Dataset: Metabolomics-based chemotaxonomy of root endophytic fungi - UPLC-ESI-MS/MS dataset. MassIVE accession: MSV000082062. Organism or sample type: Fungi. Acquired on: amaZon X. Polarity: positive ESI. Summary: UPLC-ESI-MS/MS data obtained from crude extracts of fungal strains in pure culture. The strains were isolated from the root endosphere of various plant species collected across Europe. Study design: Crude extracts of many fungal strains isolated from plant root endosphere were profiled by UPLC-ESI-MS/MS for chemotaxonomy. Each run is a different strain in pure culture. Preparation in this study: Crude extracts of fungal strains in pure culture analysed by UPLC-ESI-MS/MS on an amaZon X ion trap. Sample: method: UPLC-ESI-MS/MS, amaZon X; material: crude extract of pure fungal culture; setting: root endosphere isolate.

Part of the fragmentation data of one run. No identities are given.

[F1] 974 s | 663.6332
# m/z	int %
495.2388	28.9
496.2625	18.9
543.3991	4.9
551.2922	89.4
552.3015	36.6
607.3383	100.0
608.3289	28.3
647.4702	4.6
650.8122	3.5
651.0956	3.1

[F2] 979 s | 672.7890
# m/z	int %
195.1298	17.9
233.1045	11.7
279.2386	97.2
376.9586	13.3
377.3070	100.0
378.3084	23.2
459.2729	15.3
613.3584	11.8
654.3444	53.7
655.3453	31.7

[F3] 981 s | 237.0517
# m/z	int %
108.0114	3.9
118.0509	100.0
149.9561	10.8
159.0832	4.0
175.0250	3.6
176.1693	4.7
177.0658	5.3
189.1075	4.1
195.0373	20.0
203.0443	3.7

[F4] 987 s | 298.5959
# m/z	int %
150.0843	47.5
194.9905	100.0
199.1469	72.8
224.9994	74.2
227.1467	53.3
253.0396	48.2
254.2090	63.0
255.0932	69.4
268.2159	58.9
280.1558	46.8

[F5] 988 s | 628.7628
# m/z	int %
243.2498	6.0
261.2437	7.0
279.2130	100.0
280.2060	14.5
281.2646	8.0
309.2943	12.1
333.2382	63.5
334.2678	8.5
415.1456	13.6
611.3765	20.6

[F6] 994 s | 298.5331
# m/z	int %
109.1461	51.7
125.1506	45.5
177.1157	76.4
197.2093	53.0
226.1805	53.1
227.2407	46.0
231.1469	69.2
237.0850	52.9
268.3278	90.4
281.1160	100.0

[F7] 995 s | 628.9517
# m/z	int %
279.2012	100.0
280.2066	24.5
281.2268	22.4
309.2181	25.5
317.2232	17.2
323.2659	34.9
333.2350	53.6
373.2599	24.8
415.2118	72.5
611.4081	57.8

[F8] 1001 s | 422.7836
# m/z	int %
134.1219	23.9
148.1542	11.2
239.0831	8.4
336.2495	100.0
337.2899	36.0
338.2638	7.1
350.2485	12.2
405.3133	27.1
406.3392	6.7
407.2432	11.0

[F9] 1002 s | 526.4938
# m/z	int %
221.1256	4.9
283.1806	3.6
315.2326	4.7
327.1531	94.4
328.1399	13.5
508.4433	7.4
509.3111	100.0
510.2155	17.9
510.3554	5.3
511.3820	5.8

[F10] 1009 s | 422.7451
# m/z	int %
134.0888	9.7
148.1425	13.8
239.1412	9.3
336.2819	100.0
337.2676	35.7
338.2277	6.1
350.2534	11.4
351.2734	9.9
405.3346	16.4
407.2440	10.1

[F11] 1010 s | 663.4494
# m/z	int %
283.2374	4.1
495.2331	33.3
496.2665	18.7
543.3601	8.4
551.3282	98.9
552.2902	27.9
553.2833	4.0
607.2880	100.0
608.2642	29.9
651.2987	5.0

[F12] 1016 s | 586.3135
# m/z	int %
371.2358	4.2
474.2967	90.8
475.2991	33.8
476.2702	5.5
530.3297	100.0
531.3123	25.6

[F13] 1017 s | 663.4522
# m/z	int %
495.2395	28.8
496.2193	16.3
543.3659	9.0
544.3801	3.4
551.2935	78.9
552.2990	31.4
607.2953	100.0
607.9257	3.8
608.3270	20.4
652.1265	4.0

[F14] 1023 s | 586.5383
# m/z	int %
281.3275	7.0
371.1991	4.5
372.1965	6.2
474.3134	83.6
475.3189	37.2
476.3289	7.8
530.3353	100.0
531.3368	30.4
568.3516	5.1
569.3414	8.6

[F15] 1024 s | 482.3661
# m/z	int %
177.0501	4.4
283.1454	58.3
284.1134	5.4
399.1506	2.3
463.3490	10.7
464.3478	3.5
465.3304	100.0
466.3198	19.0
467.2480	2.4

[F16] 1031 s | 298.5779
# m/z	int %
100.0355	22.1
187.1151	20.6
194.9904	31.3
213.0226	18.6
237.7574	18.4
253.1159	44.7
263.2809	44.4
278.2105	80.0
279.2472	100.0
280.3016	23.5

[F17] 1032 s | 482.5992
# m/z	int %
226.2145	16.8
227.1498	3.6
244.2210	8.9
283.1270	57.4
284.1898	9.2
464.2765	5.0
464.4625	3.0
465.3104	100.0
466.3279	32.0
467.3059	5.7

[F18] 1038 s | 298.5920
# m/z	int %
133.0417	58.1
158.1470	61.7
163.0846	51.5
237.0220	41.4
245.0529	93.8
251.0978	46.3
253.9908	66.3
270.2094	84.6
279.2420	48.5
280.8715	100.0

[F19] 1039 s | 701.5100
# m/z	int %
233.0868	33.3
279.1234	16.4
367.2399	19.6
407.2578	35.5
425.2817	26.6
657.3024	26.8
682.6757	100.0
683.6355	59.8
684.4618	17.2
685.3701	27.3

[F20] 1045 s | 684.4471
# m/z	int %
268.9745	4.4
285.0137	3.9
324.9427	4.7
355.0500	27.7
356.0202	5.9
358.9515	6.8
360.0277	3.4
429.0457	100.0
430.0449	31.1
431.0489	7.9

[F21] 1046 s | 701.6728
# m/z	int %
233.1840	69.8
291.1221	71.5
355.0215	58.8
445.0758	58.6
447.2665	60.5
674.4100	49.5
682.4504	100.0
682.6732	99.6
683.6263	93.8
684.3611	56.5

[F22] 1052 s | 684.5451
# m/z	int %
268.9244	5.2
324.9019	3.1
355.0394	25.7
356.0372	6.9
358.9467	7.4
429.0137	100.0
430.0114	31.4
431.0507	10.8
666.5721	4.3
667.6219	3.3

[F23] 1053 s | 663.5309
# m/z	int %
383.3850	7.1
495.2526	34.1
496.2470	19.6
543.3695	6.0
544.3951	4.2
551.2939	76.9
552.3026	25.2
607.3635	100.0
608.3185	24.1
651.1855	4.2

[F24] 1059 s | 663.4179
# m/z	int %
489.3742	6.7
495.2290	32.5
496.2415	26.5
543.3356	5.2
549.2184	4.4
551.2687	100.0
552.2899	30.7
607.3213	96.1
608.3134	32.8
647.2855	6.2

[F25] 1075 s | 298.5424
# m/z	int %
132.8972	65.8
185.9741	83.8
198.9938	69.8
241.2536	82.5
242.0990	63.4
252.7631	71.4
270.7772	76.5
279.2446	100.0
280.2178	74.9
281.0750	94.0

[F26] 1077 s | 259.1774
# m/z	int %
173.9817	100.0
200.2092	3.8
230.1844	9.6
233.8504	11.2
234.8056	4.8
235.8567	14.3
239.0368	10.4
240.1390	28.5
241.0149	6.6
249.0844	4.6

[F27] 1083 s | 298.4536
# m/z	int %
185.9647	80.4
186.9708	44.9
195.0531	40.5
255.8662	32.3
275.7442	40.6
278.1843	32.1
279.1785	54.8
279.7720	31.2
281.0679	100.0
285.7092	36.1

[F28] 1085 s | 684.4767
# m/z	int %
355.0295	8.9
358.9454	3.5
429.0342	42.9
430.0036	12.2
648.6124	6.8
664.5825	3.6
666.6357	100.0
667.6357	37.8
668.3391	13.6
674.4620	3.5

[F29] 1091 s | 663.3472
# m/z	int %
336.2301	9.0
495.2529	26.5
496.2014	10.8
543.3560	34.8
544.4177	12.7
551.2893	87.7
552.2980	36.0
607.2902	100.0
608.3600	26.2
644.5259	5.9

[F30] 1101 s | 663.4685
# m/z	int %
495.2424	15.3
496.2102	11.2
499.3791	5.0
543.3348	100.0
544.3669	18.9
549.2957	5.4
551.2635	83.4
552.2675	28.5
607.2971	77.3
608.3270	29.6

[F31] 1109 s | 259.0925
# m/z	int %
173.9809	100.0
199.9417	14.1
212.9628	12.0
216.0354	13.4
216.9241	32.3
233.7651	12.8
234.8578	12.3
235.7709	83.9
241.8276	28.6
251.1344	10.6

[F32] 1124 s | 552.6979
# m/z	int %
359.9057	14.6
361.8968	100.0
474.2828	12.2
491.4254	16.7
492.2906	22.1
492.7842	12.1
523.1888	11.7
523.6511	19.1
524.0121	14.5
552.7013	23.8

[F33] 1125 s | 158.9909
# m/z	int %
113.1347	12.1
115.0118	82.7
115.8561	27.7
125.9903	13.1
140.1442	30.4
141.9827	65.7
149.9291	100.0

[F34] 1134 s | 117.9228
# m/z	int %
107.9590	100.0

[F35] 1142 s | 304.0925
# m/z	int %
208.7962	2.3
275.9673	2.8
276.7858	14.1
280.8008	100.0
281.8613	18.9
283.1432	4.1
283.9251	3.3
284.1666	3.7
285.9609	2.5
286.3071	2.5

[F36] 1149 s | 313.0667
# m/z	int %
109.0917	42.7
123.0222	37.4
163.0531	37.2
172.0530	40.7
211.2093	43.3
253.1769	100.0
257.1584	52.8
295.2544	45.6
304.3290	42.5
309.8142	65.3

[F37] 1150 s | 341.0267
# m/z	int %
113.0845	32.8
177.0353	71.0
187.1808	31.9
265.2729	100.0
292.9021	42.8
294.9279	35.2
298.2720	36.3
321.2398	37.7
329.9905	61.1
331.7408	40.5

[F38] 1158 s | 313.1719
# m/z	int %
122.1154	22.3
219.2423	20.6
227.1155	28.4
257.1744	100.0
259.2096	30.2
278.1779	28.3
295.2293	50.7
296.9912	21.9
301.9281	19.3
306.2406	20.7

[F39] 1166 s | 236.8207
# m/z	int %
107.9824	8.5
118.0770	100.0
149.9212	16.5
159.1438	11.1
175.0564	10.2
189.1054	10.0
191.0935	10.1
191.9189	8.1
195.0429	39.5
216.9825	7.2

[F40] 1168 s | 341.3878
# m/z	int %
109.0775	92.7
215.1198	71.6
236.9911	64.9
239.0529	86.8
242.0217	81.4
294.3658	72.1
299.8217	100.0
317.9318	99.2
323.7708	91.9
324.0991	89.2
